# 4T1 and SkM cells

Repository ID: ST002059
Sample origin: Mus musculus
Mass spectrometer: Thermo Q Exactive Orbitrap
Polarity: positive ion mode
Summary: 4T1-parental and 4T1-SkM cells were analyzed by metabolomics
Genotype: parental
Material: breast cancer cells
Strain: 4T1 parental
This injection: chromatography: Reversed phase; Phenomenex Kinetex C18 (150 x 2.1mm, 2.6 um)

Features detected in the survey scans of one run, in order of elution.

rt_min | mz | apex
0.50 | 174.976 | 1.7e4
0.50 | 163.002 | 1.6e4
0.50 | 139.050 | 1.6e4
0.50 | 174.991 | 1.6e4
0.50 | 154.086 | 1.6e4
0.51 | 254.949 | 1.8e4
0.51 | 193.028 | 1.6e4
0.51 | 146.053 | 1.6e4
0.53 | 127.087 | 2.0e4
0.53 | 152.017 | 1.6e4
0.54 | 124.112 | 2.1e4
0.54 | 96.526 | 1.7e4
0.54 | 140.082 | 1.7e4
0.54 | 170.117 | 1.6e4
0.54 | 103.039 | 1.6e4
0.54 | 284.266 | 1.5e4
0.54 | 201.148 | 2.0e4
0.55 | 104.107 | 1.8e4
0.55 | 141.055 | 1.5e4
0.56 | 233.470 | 5.2e4
0.56 | 93.602 | 1.9e5
0.56 | 85.089 | 8.7e4
0.57 | 102.115 | 2.8e5
0.57 | 224.465 | 1.1e5
0.57 | 251.929 | 5.2e4
0.57 | 235.972 | 4.6e4
0.57 | 94.100 | 3.0e4
0.57 | 83.037 | 3.9e5
0.57 | 138.480 | 3.5e5
0.57 | 178.991 | 3.1e5
0.57 | 166.991 | 2.1e5
0.57 | 125.530 | 2.1e5
0.57 | 191.001 | 1.4e5
0.57 | 235.959 | 1.4e5
0.57 | 181.996 | 1.2e5
0.57 | 247.467 | 9.8e4
0.57 | 165.983 | 8.0e4
0.57 | 202.509 | 5.0e4
0.57 | 85.586 | 4.3e4
0.58 | 65.073 | 3.9e5
0.58 | 207.985 | 8.0e4
0.58 | 238.462 | 5.7e4
0.58 | 252.936 | 5.5e4
0.58 | 116.524 | 1.8e5
0.58 | 212.012 | 1.4e5
0.58 | 165.051 | 7.4e4
0.58 | 74.088 | 5.3e4
0.58 | 246.089 | 3.7e4
0.59 | 125.964 | 2.9e5
0.59 | 100.011 | 2.7e5
0.59 | 88.509 | 2.2e5
0.59 | 74.032 | 1.5e5
0.59 | 318.886 | 1.4e5
0.59 | 161.030 | 8.8e4
0.59 | 133.927 | 8.3e4
0.59 | 170.488 | 7.3e4
0.59 | 113.007 | 6.7e4
0.59 | 193.504 | 5.7e4
0.59 | 183.982 | 5.6e4
0.59 | 226.954 | 5.3e4
0.59 | 124.978 | 5.0e4
0.59 | 135.970 | 4.9e4
0.59 | 115.979 | 4.8e4
0.60 | 224.011 | 4.4e5
0.60 | 192.062 | 4.4e5
0.60 | 170.985 | 4.1e5
0.60 | 169.046 | 4.1e5
0.60 | 185.983 | 3.9e5
0.60 | 104.008 | 3.9e5
0.60 | 105.520 | 3.8e5
0.60 | 114.558 | 3.7e5
0.60 | 129.979 | 3.7e5
0.60 | 271.916 | 3.7e5
0.60 | 129.020 | 3.7e5
0.60 | 197.001 | 3.7e5
0.60 | 247.943 | 3.6e5
0.60 | 157.974 | 3.6e5
0.60 | 153.993 | 3.4e5
0.60 | 68.993 | 3.4e5
0.60 | 72.937 | 3.3e5
0.60 | 112.967 | 3.2e5
0.60 | 200.996 | 3.1e5
0.60 | 97.969 | 3.1e5
0.60 | 112.112 | 3.0e5
0.60 | 90.948 | 2.8e5
0.60 | 158.986 | 2.8e5
0.60 | 102.022 | 2.8e5
0.60 | 199.029 | 2.7e5
0.60 | 118.035 | 2.7e5
0.60 | 99.010 | 2.7e5
0.60 | 155.974 | 2.7e5
0.60 | 90.008 | 2.5e5
0.60 | 87.004 | 2.5e5
0.60 | 199.996 | 2.4e5
0.60 | 140.962 | 2.3e5
0.60 | 117.959 | 2.3e5
0.60 | 95.545 | 2.2e5
0.60 | 233.966 | 2.2e5
0.60 | 101.025 | 2.1e5
0.60 | 96.961 | 2.1e5
0.60 | 155.987 | 1.8e5
0.60 | 164.030 | 1.7e5
0.60 | 117.028 | 1.7e5
0.60 | 74.530 | 1.7e5
0.60 | 90.507 | 1.7e5
0.60 | 130.533 | 1.6e5
0.60 | 114.971 | 1.6e5
0.60 | 113.017 | 1.6e5
0.60 | 201.991 | 1.6e5
0.60 | 176.030 | 1.6e5
0.60 | 132.975 | 1.5e5
0.60 | 109.524 | 1.5e5
0.60 | 158.972 | 1.4e5
0.60 | 118.942 | 1.3e5
0.60 | 108.517 | 1.3e5
0.60 | 190.979 | 1.3e5
0.60 | 172.018 | 1.3e5
0.60 | 100.932 | 1.3e5
0.60 | 215.979 | 1.2e5
0.60 | 326.919 | 1.1e5
0.60 | 187.046 | 1.1e5
0.60 | 116.962 | 1.0e5
0.60 | 275.938 | 1.0e5
0.60 | 105.003 | 1.0e5
0.60 | 184.485 | 1.0e5
0.60 | 114.961 | 1.0e5
0.60 | 130.977 | 9.9e4
0.60 | 163.046 | 9.3e4
0.60 | 116.972 | 9.3e4
0.60 | 125.972 | 9.1e4
0.60 | 112.520 | 9.0e4
0.60 | 118.967 | 8.9e4
0.60 | 98.016 | 8.2e4
0.60 | 173.985 | 8.1e4
0.60 | 136.953 | 7.7e4
0.60 | 215.993 | 7.6e4
0.60 | 107.517 | 7.6e4
0.60 | 89.008 | 7.6e4
0.60 | 223.012 | 7.2e4
0.60 | 177.980 | 6.9e4
0.60 | 155.502 | 6.8e4
0.60 | 188.978 | 6.6e4
0.60 | 101.509 | 6.4e4
0.60 | 180.062 | 6.3e4
0.60 | 91.505 | 6.1e4
0.60 | 162.967 | 6.1e4
0.60 | 74.033 | 6.0e4
0.60 | 92.541 | 5.8e4
0.60 | 255.938 | 4.1e5
0.60 | 72.081 | 3.8e5
0.60 | 217.989 | 3.7e5
0.60 | 147.113 | 2.7e5
0.60 | 111.522 | 2.6e5
0.60 | 71.029 | 2.1e5
0.60 | 312.943 | 2.0e5
0.60 | 285.893 | 1.2e5
0.60 | 84.038 | 1.1e5
0.60 | 192.976 | 9.8e4
0.60 | 265.015 | 9.7e4
0.60 | 144.024 | 8.3e4
0.60 | 132.531 | 5.9e4
0.60 | 261.961 | 5.1e4
0.61 | 208.912 | 7.4e4
0.61 | 270.977 | 4.3e5
0.61 | 712.819 | 3.8e5
0.61 | 476.906 | 3.4e5
0.61 | 356.909 | 3.0e5
0.61 | 780.806 | 2.8e5
0.61 | 89.107 | 2.3e5
0.61 | 170.962 | 2.3e5
0.61 | 193.974 | 1.6e5
0.61 | 177.996 | 1.5e5
0.61 | 147.162 | 1.2e5
0.61 | 132.987 | 9.0e4
0.61 | 217.105 | 7.8e4
0.62 | 608.870 | 3.1e5
0.62 | 140.068 | 2.0e5
0.62 | 301.141 | 1.6e5
0.62 | 273.944 | 9.9e4
0.62 | 272.129 | 7.6e4
0.62 | 650.850 | 3.4e5
0.62 | 83.022 | 2.0e5
0.62 | 160.969 | 1.9e5
0.62 | 82.026 | 1.9e5
0.62 | 193.131 | 1.3e5
0.63 | 306.871 | 4.1e5
0.63 | 181.083 | 9.2e4
0.63 | 205.957 | 9.1e4
0.63 | 167.068 | 7.2e4
0.63 | 106.026 | 6.2e4
0.63 | 122.924 | 6.2e4
0.63 | 432.817 | 3.4e5
0.63 | 204.923 | 3.1e5
0.63 | 760.822 | 2.9e5
0.63 | 166.934 | 2.6e5
0.63 | 219.083 | 6.7e4
0.64 | 360.860 | 4.0e5
0.64 | 604.789 | 3.9e5
0.64 | 542.767 | 3.2e5
0.64 | 306.850 | 2.4e5
